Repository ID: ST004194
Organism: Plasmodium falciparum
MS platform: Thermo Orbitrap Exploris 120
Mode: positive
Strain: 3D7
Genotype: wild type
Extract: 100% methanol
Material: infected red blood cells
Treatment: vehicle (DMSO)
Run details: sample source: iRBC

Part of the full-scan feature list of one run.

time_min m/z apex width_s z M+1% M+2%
11.11 598.417 2.6e5 29 - - -
11.11 698.545 2.4e5 26 - - -
11.13 133.074 2.5e6 13 - - -
11.13 125.000 1.6e6 19 - - -
11.13 498.209 8.3e5 8 - - -
11.13 263.146 7.2e5 10 - - -
11.13 943.651 5.9e5 16 1 51 -
11.13 114.066 5.5e5 21 - - -
11.13 526.230 5.0e5 5 - - -
11.13 561.197 3.8e5 7 - - -
11.13 462.159 2.9e5 6 - - -
11.13 472.376 2.6e5 9 - - -
11.13 213.123 2.5e5 7 - - -
11.14 572.187 5.7e5 10 - - -
11.14 618.204 4.7e5 14 - - -
11.14 469.657 4.6e5 12 - - -
11.14 98.984 4.5e5 15 - - -
11.14 592.162 2.7e5 9 - - -
11.14 180.105 2.6e5 28 - - -
11.16 389.121 1.8e6 14 - - -
11.16 289.097 1.1e6 7 - - -
11.16 810.581 1.0e6 10 1 59 -
11.16 358.245 9.9e5 13 - - -
11.16 286.591 9.7e5 6 - - -
11.16 98.985 4.5e5 11 - - -
11.16 504.303 4.4e5 15 - - -
11.16 570.315 2.9e5 11 - - -
11.17 203.085 1.7e6 21 - - -
11.17 584.413 1.5e6 9 1 33 -
11.17 518.319 8.1e5 11 1 35 -
11.17 556.300 6.9e5 7 - - -
11.17 312.132 6.1e5 10 - - -
11.17 323.145 4.5e5 13 - - -
11.17 636.410 4.2e5 5 - - -
11.19 184.093 1.3e6 12 - - -
11.19 367.152 1.2e6 15 - - -
11.19 378.124 1.1e6 9 2 57 -
11.19 368.137 1.0e6 13 - - -
11.19 432.174 9.2e5 10 - - -
11.19 339.108 6.0e5 15 - - -
